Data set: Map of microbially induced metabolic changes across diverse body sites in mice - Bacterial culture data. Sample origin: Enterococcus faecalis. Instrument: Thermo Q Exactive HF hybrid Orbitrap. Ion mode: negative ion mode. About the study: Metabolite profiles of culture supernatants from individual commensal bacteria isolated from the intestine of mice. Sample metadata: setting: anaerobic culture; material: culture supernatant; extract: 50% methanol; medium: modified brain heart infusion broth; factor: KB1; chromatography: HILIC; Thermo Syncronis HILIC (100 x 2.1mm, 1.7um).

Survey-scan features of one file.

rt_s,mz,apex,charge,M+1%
44,300.782,1.8e4,-,-
44,219.832,1.7e4,-,-
44,100.926,1.7e4,-,-
44,340.165,1.7e4,-,-
44,141.923,1.6e4,-,-
44,290.852,1.6e4,-,-
44,144.955,1.6e4,-,-
44,269.787,1.5e4,-,-
44,380.712,1.5e4,-,-
44,243.065,1.5e4,-,-
44,228.853,1.3e4,-,-
44,176.071,1.2e4,-,-
44,218.824,1.1e4,-,-
44,271.784,1.1e4,-,-
44,98.949,1.2e5,-,-
44,94.004,7.9e4,-,-
44,61.988,6.1e4,-,-
44,194.905,6.0e4,-,-
44,118.926,4.3e4,-,-
44,205.914,3.5e4,-,-
44,100.945,3.0e4,-,-
44,218.816,1.7e4,-,-
44,106.986,1.4e4,-,-
44,220.813,1.1e4,-,-
45,157.900,1.0e5,1,12
45,187.941,8.7e4,1,3
45,114.934,8.7e4,-,-
45,399.699,4.3e4,-,-
45,232.931,4.1e4,1,12
45,230.868,2.3e4,-,-
45,176.874,2.1e4,-,-
45,400.700,1.9e4,-,-
45,180.890,1.9e4,-,-
45,229.936,1.6e4,-,-
45,169.904,1.4e4,-,-
45,135.019,1.2e4,-,-
46,226.829,3.9e4,-,-
46,416.702,3.3e4,1,39
46,186.924,2.1e4,-,-
46,140.931,1.7e4,-,-
46,98.955,1.1e4,-,-
46,253.911,1.1e4,-,-
47,316.777,5.4e4,1,32
47,214.858,1.4e4,-,-
47,275.832,1.1e5,-,-
47,185.895,5.4e4,-,-
47,277.830,4.4e4,-,-
47,206.903,4.3e4,-,-
47,137.904,4.2e4,-,-
47,185.894,3.5e4,-,-
47,217.853,3.1e4,-,-
47,234.927,2.8e4,-,-
47,299.775,2.1e4,1,34
47,139.903,1.5e4,-,-
47,187.892,1.5e4,-,-
47,236.925,1.4e4,-,-
47,57.975,1.3e4,-,-
47,139.902,1.2e4,-,-
48,173.925,1.1e5,-,-
48,244.003,8.9e4,1,9
48,129.936,2.5e4,-,-
48,93.009,1.9e4,-,-
48,231.032,1.7e4,-,-
48,160.911,1.5e4,-,-
48,294.829,1.4e4,-,-
48,98.906,1.3e4,-,-
48,161.913,1.3e4,-,-
48,174.925,1.2e4,-,-
49,224.802,9.3e4,-,-
49,108.935,8.0e4,-,-
49,61.988,7.7e4,-,-
49,178.880,7.7e4,-,-
49,318.736,6.8e4,-,-
49,157.871,5.6e4,-,-
49,249.807,5.6e4,-,-
49,138.019,5.4e4,-,-
49,121.913,3.7e4,-,-
49,151.947,3.7e4,-,-
49,180.878,3.4e4,-,-
49,110.933,3.4e4,-,-
49,215.001,3.1e4,-,-
49,226.801,3.1e4,-,-
49,190.841,2.4e4,-,-
49,226.799,1.9e4,-,-
49,234.831,1.9e4,-,-
49,152.925,1.7e4,-,-
49,64.945,1.2e4,-,-
49,228.797,1.2e4,-,-
50,157.870,4.0e4,-,-
50,217.016,2.8e4,-,-
50,106.041,2.2e4,-,-
50,315.769,1.6e4,-,-
50,293.175,1.6e4,-,-
50,288.053,1.4e4,-,-
50,215.845,1.2e4,-,-
50,158.045,7.5e4,-,-
50,100.926,7.1e4,-,-
50,131.071,6.6e4,-,-
50,189.920,6.5e4,-,-
50,127.039,5.0e4,-,-
